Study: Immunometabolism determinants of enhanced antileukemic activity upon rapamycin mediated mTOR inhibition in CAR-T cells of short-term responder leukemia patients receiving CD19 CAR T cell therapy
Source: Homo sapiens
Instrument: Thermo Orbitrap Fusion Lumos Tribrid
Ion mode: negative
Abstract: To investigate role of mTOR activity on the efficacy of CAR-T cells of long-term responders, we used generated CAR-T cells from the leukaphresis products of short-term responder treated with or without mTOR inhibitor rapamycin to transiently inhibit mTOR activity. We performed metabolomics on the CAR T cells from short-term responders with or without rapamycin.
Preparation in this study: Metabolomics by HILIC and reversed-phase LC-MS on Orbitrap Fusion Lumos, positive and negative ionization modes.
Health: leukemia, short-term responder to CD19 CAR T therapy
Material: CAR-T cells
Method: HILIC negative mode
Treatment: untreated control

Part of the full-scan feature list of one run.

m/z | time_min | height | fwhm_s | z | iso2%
653.1697 | 1.06 | 2.6e5 | 4 | - | -
399.0972 | 1.06 | 2.4e5 | 4 | - | -
281.1064 | 1.06 | 2.2e5 | 2 | - | -
195.0449 | 1.06 | 2.1e5 | 58 | - | -
416.0225 | 1.06 | 1.7e5 | 4 | - | -
267.0905 | 1.06 | 1.6e5 | 15 | - | -
427.1891 | 1.06 | 1.6e5 | 2 | - | -
433.0666 | 1.06 | 1.6e5 | 4 | - | -
624.5579 | 1.06 | 1.4e5 | 2 | - | -
237.0442 | 1.06 | 1.4e5 | 4 | - | -
129.0306 | 1.06 | 1.0e5 | 60 | - | -
264.1604 | 1.06 | 1.0e5 | 2 | - | -
243.1794 | 1.06 | 8.9e4 | 4 | - | -
255.1239 | 1.06 | 5.7e4 | 11 | - | -
487.4008 | 1.07 | 3.1e5 | 3 | - | -
598.5408 | 1.07 | 3.0e5 | 4 | 1 | -
301.1661 | 1.07 | 2.7e5 | 3 | - | -
243.0532 | 1.07 | 2.1e5 | 4 | - | -
538.5192 | 1.07 | 1.8e5 | 2 | - | -
475.3636 | 1.07 | 1.8e5 | 4 | - | -
323.1687 | 1.07 | 1.7e5 | 3 | - | -
299.0807 | 1.07 | 1.6e5 | 2 | - | -
431.0328 | 1.07 | 1.4e5 | 10 | - | -
253.0754 | 1.07 | 1.2e5 | 4 | - | -
227.0221 | 1.07 | 1.2e5 | 8 | - | -
116.9335 | 1.07 | 1.1e5 | 2 | - | -
112.9903 | 1.07 | 9.2e4 | 12 | - | -
283.1105 | 1.08 | 4.6e5 | 3 | - | -
411.2392 | 1.08 | 4.6e5 | 4 | - | -
421.4053 | 1.08 | 3.4e5 | 3 | - | -
388.1557 | 1.08 | 3.3e5 | 3 | - | -
275.1652 | 1.08 | 3.2e5 | 5 | - | -
423.4207 | 1.08 | 3.1e5 | 3 | - | -
381.3738 | 1.08 | 2.4e5 | 3 | - | -
359.0477 | 1.08 | 2.2e5 | 3 | - | -
247.0439 | 1.08 | 2.2e5 | 3 | - | -
126.9051 | 1.08 | 2.2e5 | 8 | - | -
293.1426 | 1.08 | 2.1e5 | 3 | - | -
456.3695 | 1.08 | 2.0e5 | 2 | - | -
579.5109 | 1.08 | 1.9e5 | 3 | - | -
459.3689 | 1.08 | 1.6e5 | 2 | - | -
231.1755 | 1.08 | 1.5e5 | 4 | - | -
389.0768 | 1.08 | 1.2e5 | 2 | - | -
97.0659 | 1.08 | 1.2e5 | 14 | - | -
361.1874 | 1.08 | 1.1e5 | 2 | - | -
407.3894 | 1.08 | 1.0e5 | 2 | - | -
287.1426 | 1.08 | 9.1e4 | 6 | - | -
71.9985 | 1.08 | 8.3e4 | 372 | - | -
227.0925 | 1.08 | 6.4e4 | 57 | - | -
120.0383 | 1.08 | 6.2e4 | 63 | - | -
325.0786 | 1.09 | 4.7e5 | 3 | - | -
543.2962 | 1.09 | 4.4e5 | 3 | 1 | -
431.3378 | 1.09 | 3.8e5 | 3 | 1 | -
391.3585 | 1.09 | 3.6e5 | 3 | - | -
379.3582 | 1.09 | 2.8e5 | 3 | - | -
194.0823 | 1.09 | 2.8e5 | 3 | - | -
325.3112 | 1.09 | 1.6e5 | 4 | - | -
405.2685 | 1.09 | 1.5e5 | 2 | - | -
131.0714 | 1.09 | 1.2e5 | 9 | - | -
420.2962 | 1.09 | 1.2e5 | 5 | - | -
269.1216 | 1.09 | 1.1e5 | 3 | - | -
387.3271 | 1.09 | 1.1e5 | 3 | - | -
135.9710 | 1.09 | 1.0e5 | 12 | - | -
723.6512 | 1.09 | 9.1e4 | 2 | - | -
100.0041 | 1.09 | 7.4e4 | 63 | - | -
715.6093 | 1.10 | 4.6e5 | 2 | 1 | -
363.3272 | 1.10 | 4.0e5 | 3 | - | -
353.3427 | 1.10 | 2.9e5 | 3 | - | -
319.2304 | 1.10 | 2.6e5 | 6 | - | -
359.2956 | 1.10 | 2.4e5 | 3 | - | -
428.3378 | 1.10 | 2.3e5 | 5 | - | -
361.3114 | 1.10 | 2.3e5 | 3 | - | -
335.2958 | 1.10 | 2.2e5 | 3 | - | -
236.0963 | 1.10 | 1.9e5 | 6 | - | -
351.3268 | 1.10 | 1.8e5 | 3 | - | -
478.3028 | 1.10 | 1.7e5 | 3 | - | -
104.5813 | 1.10 | 1.5e5 | 3 | - | -
207.1390 | 1.10 | 1.4e5 | 13 | - | -
185.0457 | 1.10 | 1.1e5 | 8 | - | -
178.2952 | 1.10 | 1.0e5 | 8 | - | -
102.0197 | 1.10 | 1.0e5 | 60 | - | -
111.0089 | 1.10 | 7.6e4 | 65 | - | -
305.2156 | 1.11 | 4.4e5 | 6 | - | -
104.3327 | 1.11 | 3.3e5 | 5 | - | -
415.3071 | 1.11 | 2.6e5 | 5 | - | -
165.0193 | 1.11 | 2.5e5 | 67 | - | -
669.6050 | 1.11 | 1.6e5 | 2 | - | -
157.0507 | 1.11 | 1.6e5 | 12 | - | -
357.2797 | 1.11 | 1.5e5 | 2 | - | -
625.4245 | 1.11 | 1.4e5 | 3 | - | -
323.1501 | 1.11 | 1.4e5 | 7 | - | -
459.3327 | 1.11 | 1.3e5 | 3 | - | -
290.9971 | 1.11 | 1.2e5 | 63 | - | -
104.5834 | 1.11 | 1.0e5 | 3 | - | -
243.1237 | 1.11 | 9.7e4 | 22 | - | -
114.9207 | 1.11 | 9.0e4 | 4 | - | -
333.2800 | 1.12 | 4.7e5 | 3 | 1 | -
639.5577 | 1.12 | 4.6e5 | 3 | 1 | -
297.2799 | 1.12 | 4.2e5 | 4 | - | -
70.8160 | 1.12 | 2.4e5 | 4 | - | -
289.1654 | 1.12 | 1.6e5 | 3 | - | -
70.8172 | 1.12 | 1.5e5 | 2 | - | -
375.2751 | 1.12 | 1.4e5 | 3 | - | -
293.1685 | 1.12 | 9.8e4 | 4 | - | -
71.9997 | 1.12 | 8.8e4 | 14 | - | -
147.9466 | 1.12 | 7.9e4 | 65 | - | -
385.0459 | 1.13 | 4.3e5 | 3 | - | -
267.2329 | 1.13 | 4.1e5 | 3 | - | -
301.2173 | 1.13 | 3.9e5 | 3 | - | -
157.1234 | 1.13 | 2.7e5 | 6 | - | -
363.2526 | 1.13 | 1.6e5 | 4 | - | -
275.1502 | 1.13 | 1.4e5 | 4 | - | -
171.0663 | 1.13 | 1.4e5 | 16 | - | -
104.0100 | 1.13 | 1.1e5 | 51 | - | -
697.4690 | 1.14 | 4.4e5 | 3 | 1 | -
269.1395 | 1.14 | 4.0e5 | 3 | - | -
187.0976 | 1.14 | 3.6e5 | 4 | - | -
585.5106 | 1.14 | 3.3e5 | 3 | - | -
341.2698 | 1.14 | 2.7e5 | 2 | - | -
498.2293 | 1.14 | 2.6e5 | 4 | - | -
277.2174 | 1.14 | 2.1e5 | 3 | - | -
213.1859 | 1.14 | 2.1e5 | 5 | - | -
321.1738 | 1.14 | 1.9e5 | 4 | - | -
152.0354 | 1.14 | 1.7e5 | 5 | - | -
655.5522 | 1.14 | 1.3e5 | 2 | - | -
325.2751 | 1.14 | 1.3e5 | 3 | - | -
122.9758 | 1.14 | 9.8e4 | 12 | - | -
201.0770 | 1.14 | 9.1e4 | 8 | - | -
124.1219 | 1.14 | 6.7e4 | 22 | - | -
237.1498 | 1.14 | 6.4e4 | 5 | - | -
669.4379 | 1.15 | 4.4e5 | 3 | 1 | -
652.3178 | 1.15 | 4.0e5 | 3 | - | -
103.0037 | 1.15 | 3.9e5 | 68 | - | -
83.0139 | 1.15 | 3.2e5 | 3 | - | -
257.1395 | 1.15 | 2.7e5 | 6 | - | -
199.1704 | 1.15 | 2.3e5 | 5 | - | -
271.1188 | 1.15 | 2.0e5 | 9 | - | -
283.2285 | 1.15 | 2.0e5 | 5 | - | -
361.2596 | 1.15 | 1.9e5 | 4 | - | -
371.2800 | 1.15 | 1.7e5 | 4 | - | -
145.0507 | 1.15 | 1.7e5 | 9 | - | -
155.0714 | 1.15 | 1.7e5 | 8 | - | -
138.0322 | 1.15 | 1.5e5 | 3 | - | -
369.3010 | 1.15 | 1.5e5 | 3 | - | -
167.1077 | 1.15 | 1.5e5 | 5 | - | -
615.3541 | 1.15 | 1.3e5 | 2 | - | -
465.3041 | 1.15 | 1.1e5 | 2 | - | -
561.4870 | 1.15 | 9.7e4 | 2 | - | -
341.1794 | 1.15 | 9.0e4 | 6 | - | -
112.0041 | 1.15 | 8.2e4 | 68 | - | -
214.1449 | 1.15 | 7.4e4 | 8 | - | -
205.1597 | 1.16 | 3.4e5 | 3 | - | -
241.9962 | 1.16 | 3.4e5 | 9 | - | -
407.2572 | 1.16 | 3.3e5 | 3 | - | -
403.2703 | 1.16 | 3.2e5 | 3 | - | -
273.1271 | 1.16 | 3.0e5 | 8 | 2 | -
251.0596 | 1.16 | 2.8e5 | 3 | - | -
255.1969 | 1.16 | 2.6e5 | 3 | - | -
174.9340 | 1.16 | 1.9e5 | 8 | - | -
171.1391 | 1.16 | 1.7e5 | 5 | - | -
226.0615 | 1.16 | 1.6e5 | 2 | - | -
449.3117 | 1.16 | 1.4e5 | 2 | - | -
248.0800 | 1.16 | 1.2e5 | 9 | - | -
235.0647 | 1.16 | 1.2e5 | 6 | - | -
245.1032 | 1.16 | 1.1e5 | 16 | - | -
186.1136 | 1.16 | 1.1e5 | 8 | - | -
279.1242 | 1.16 | 7.1e4 | 4 | - | -
255.0874 | 1.16 | 6.7e4 | 6 | - | -
197.1547 | 1.17 | 4.0e5 | 3 | - | -
456.2027 | 1.17 | 3.6e5 | 3 | 1 | -
241.1809 | 1.17 | 3.5e5 | 3 | - | -
154.9474 | 1.17 | 3.2e5 | 2 | - | -
232.9791 | 1.17 | 2.8e5 | 2 | - | -
232.9247 | 1.17 | 2.3e5 | 2 | - | -
295.2278 | 1.17 | 2.0e5 | 3 | - | -
112.0153 | 1.17 | 1.9e5 | 61 | - | -
288.0093 | 1.17 | 1.6e5 | 4 | - | -
132.9919 | 1.17 | 1.6e5 | 11 | - | -
226.1449 | 1.17 | 1.4e5 | 6 | - | -
180.0337 | 1.17 | 1.3e5 | 9 | - | -
160.9076 | 1.17 | 1.2e5 | 25 | - | -
250.1449 | 1.17 | 9.0e4 | 4 | - | -
143.1078 | 1.17 | 8.0e4 | 7 | - | -
133.0143 | 1.17 | 7.6e4 | 8 | - | -
145.0871 | 1.17 | 6.7e4 | 5 | - | -
149.0608 | 1.18 | 4.8e5 | 4 | - | -
201.9575 | 1.18 | 4.8e5 | 47 | - | -
114.9493 | 1.18 | 3.9e5 | 11 | - | -
199.1340 | 1.18 | 3.9e5 | 4 | - | -
489.2130 | 1.18 | 3.7e5 | 4 | 1 | -
193.1598 | 1.18 | 3.5e5 | 3 | - | -
249.1860 | 1.18 | 3.2e5 | 3 | - | -
227.1653 | 1.18 | 3.2e5 | 3 | - | -
416.3020 | 1.18 | 3.1e5 | 2 | - | -
257.1758 | 1.18 | 2.9e5 | 5 | - | -
311.2229 | 1.18 | 2.9e5 | 4 | - | -
283.1916 | 1.18 | 2.1e5 | 3 | - | -
285.2436 | 1.18 | 1.7e5 | 2 | - | -
228.9808 | 1.18 | 1.6e5 | 73 | - | -
307.1556 | 1.18 | 1.4e5 | 6 | - | -
